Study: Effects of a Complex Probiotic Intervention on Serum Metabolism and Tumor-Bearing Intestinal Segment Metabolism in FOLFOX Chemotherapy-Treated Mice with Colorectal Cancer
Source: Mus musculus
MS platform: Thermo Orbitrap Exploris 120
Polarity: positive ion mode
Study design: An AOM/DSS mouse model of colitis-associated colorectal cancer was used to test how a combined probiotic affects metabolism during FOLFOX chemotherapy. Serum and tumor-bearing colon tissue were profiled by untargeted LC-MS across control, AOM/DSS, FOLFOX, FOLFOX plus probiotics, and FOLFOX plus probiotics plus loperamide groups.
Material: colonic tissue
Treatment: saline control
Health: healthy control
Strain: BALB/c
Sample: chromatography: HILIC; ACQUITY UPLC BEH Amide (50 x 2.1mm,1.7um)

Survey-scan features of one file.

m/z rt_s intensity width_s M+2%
109.522 105 6.7e5 3 -
562.336 105 6.4e5 3 -
410.290 105 4.4e5 3 -
515.329 105 4.1e5 4 -
330.263 105 2.6e5 4 -
973.695 106 2.7e6 5 -
955.649 106 2.2e6 4 -
1023.677 106 2.1e6 5 -
1047.676 106 1.1e6 3 -
1049.691 106 1.1e6 4 -
1007.641 106 7.5e5 3 -
951.616 106 6.8e5 5 -
147.091 106 6.8e5 4 -
564.411 106 6.3e5 5 -
1010.702 106 4.9e5 3 -
109.634 106 4.0e5 3 -
75.061 106 3.5e5 4 -
123.273 106 2.9e5 3 -
957.666 107 3.3e6 5 -
967.652 107 1.7e6 4 -
953.635 107 1.5e6 5 -
673.529 107 1.5e6 5 -
949.598 107 5.9e5 5 -
342.264 107 5.2e5 5 -
542.299 107 5.1e5 5 -
933.656 107 3.9e5 4 -
126.591 107 3.9e5 5 -
200.996 107 3.8e5 25 -
106.632 107 2.5e6 4 -
1001.691 107 2.3e6 4 -
528.307 107 1.1e6 5 -
199.001 107 9.6e5 28 -
480.070 107 9.0e5 5 -
530.324 107 8.8e5 4 -
500.311 107 5.4e5 7 -
831.693 107 4.7e5 5 -
105.074 107 4.6e5 4 -
116.583 107 2.7e5 6 -
538.397 108 2.6e6 5 -
106.743 108 1.4e6 4 -
120.087 108 1.4e6 5 -
104.851 108 1.2e6 5 -
999.676 108 1.1e6 3 -
446.304 108 9.3e5 6 -
116.079 108 7.5e5 5 -
537.403 108 7.0e5 5 -
118.056 108 6.8e5 5 -
104.962 108 6.2e5 4 -
120.211 108 6.1e5 3 -
829.678 108 5.5e5 7 -
120.338 108 5.3e5 5 -
516.283 108 5.2e5 5 -
546.306 108 4.9e5 4 -
103.181 108 4.8e5 5 -
103.293 108 3.9e5 5 -
106.854 108 3.7e5 7 -
941.634 108 3.4e6 5 -
975.675 108 2.9e6 4 22
502.292 108 2.2e6 6 -
476.312 108 1.5e6 7 -
558.322 108 1.1e6 4 -
103.069 108 9.8e5 5 -
580.434 108 8.8e5 5 -
100.290 108 7.9e5 3 -
101.960 108 7.2e5 3 -
114.649 108 4.5e5 4 -
155.013 108 3.9e5 9 -
102.071 108 3.2e5 3 -
249.126 109 1.8e6 5 -
100.179 109 1.6e6 4 -
578.418 109 1.1e6 5 -
474.296 109 1.0e6 7 -
913.603 109 6.9e5 4 -
500.254 109 6.2e5 6 -
155.009 109 3.7e5 7 -
923.585 110 9.6e5 3 -
933.628 110 3.4e6 6 12
97.288 110 3.2e6 3 -
572.371 110 3.2e6 4 -
887.587 110 1.7e6 5 -
745.583 110 1.2e6 3 -
109.575 110 9.5e5 4 -
484.279 110 8.7e5 5 -
492.307 110 7.4e5 4 -
142.026 110 3.5e5 3 -
118.086 110 2.9e5 5 -
552.400 111 2.0e6 4 -
97.400 111 1.9e6 3 -
897.571 111 1.7e6 3 -
987.674 111 1.6e6 3 -
420.287 111 1.1e6 4 -
266.284 111 1.0e6 3 -
438.539 111 8.3e5 4 -
395.256 111 6.6e5 3 -
983.640 111 5.4e5 4 -
328.248 111 3.9e5 5 -
130.159 111 3.2e5 3 -
254.117 111 2.8e5 3 -
873.571 112 3.8e6 3 -
538.386 112 3.2e6 3 -
586.422 112 2.0e6 4 -
588.438 112 1.7e6 3 -
959.641 112 1.4e6 4 -
492.368 112 1.3e6 3 -
947.642 112 1.1e6 3 -
490.268 112 8.2e5 6 -
1001.733 112 6.8e5 3 -
981.627 112 5.5e5 3 -
490.352 112 4.8e5 3 -
70.029 112 4.5e5 4 -
113.071 112 4.3e5 5 -
810.600 112 3.8e5 5 -
760.585 112 3.7e5 3 -
86.060 112 3.2e5 3 -
79.953 112 2.6e5 4 -
847.557 112 3.7e6 3 -
468.309 112 3.2e6 5 -
165.051 112 2.8e6 4 -
181.028 112 2.0e6 4 -
576.438 112 1.8e6 3 -
112.050 112 1.6e6 8 -
140.002 112 1.6e6 4 -
552.439 112 1.3e6 3 -
582.423 112 1.2e6 3 -
1047.733 112 1.2e6 3 -
446.263 112 1.1e6 4 -
335.222 112 9.6e5 4 -
409.198 112 8.8e5 3 -
836.542 112 7.5e5 5 -
478.293 112 7.4e5 3 -
516.322 112 7.3e5 3 -
462.239 112 7.1e5 3 -
393.225 112 6.7e5 3 -
227.139 112 6.7e5 3 -
472.400 112 5.8e5 3 -
118.032 112 4.2e5 6 -
317.211 112 4.2e5 3 -
140.118 112 3.9e5 3 -
199.999 112 3.8e5 4 -
116.070 112 3.4e5 5 -
470.384 113 2.3e6 4 -
550.422 113 2.0e6 4 -
692.363 113 1.8e6 3 -
560.406 113 1.8e6 4 -
314.146 113 1.3e6 3 -
560.310 113 8.8e5 3 -
1019.700 113 8.6e5 3 -
730.377 113 8.0e5 3 -
78.487 113 7.3e5 3 -
465.338 113 7.0e5 3 -
678.347 114 2.9e6 3 -
558.390 114 2.1e6 4 -
1031.738 114 1.9e6 3 -
237.123 114 1.5e6 3 -
138.043 114 1.5e6 3 -
468.367 114 1.4e6 3 -
380.131 114 1.1e6 3 -
332.097 114 6.9e5 6 -
467.354 114 6.5e5 3 -
556.374 114 1.8e6 4 -
314.232 114 1.1e6 4 -
520.376 115 2.9e6 4 -
750.403 115 2.8e6 3 -
991.668 115 1.9e6 2 -
548.348 115 1.5e6 3 -
518.359 115 1.1e6 5 -
170.117 115 4.4e5 5 -
509.315 116 2.6e6 3 -
127.095 116 2.3e6 4 -
440.334 116 2.3e6 4 -
112.861 116 1.8e6 3 -
798.440 116 1.7e6 3 -
566.426 116 1.6e6 5 -
127.219 116 1.2e6 3 -
112.973 116 1.1e6 3 -
295.165 116 8.6e5 7 -
127.346 116 6.9e5 3 -
188.128 116 4.5e5 7 -
971.682 116 2.4e6 6 -
217.154 116 2.0e6 3 -
110.081 116 6.8e5 5 -
275.142 116 5.3e5 3 -
528.343 117 3.0e6 4 -
544.317 117 2.2e6 4 -
285.083 117 1.6e6 3 -
109.970 117 1.3e6 3 -
123.777 117 1.1e6 3 -
516.340 117 1.1e6 4 -
478.292 117 9.1e5 4 -
512.372 118 3.0e6 3 -
120.591 118 1.5e6 3 -
414.321 118 3.1e6 4 -
959.683 118 1.6e6 3 -
969.661 118 1.5e6 2 -
540.413 118 1.2e6 3 -
560.337 118 8.1e5 3 -
105.298 118 7.3e5 3 -
929.635 119 1.6e6 3 -
452.277 119 1.4e6 3 -
412.305 119 1.3e6 3 -
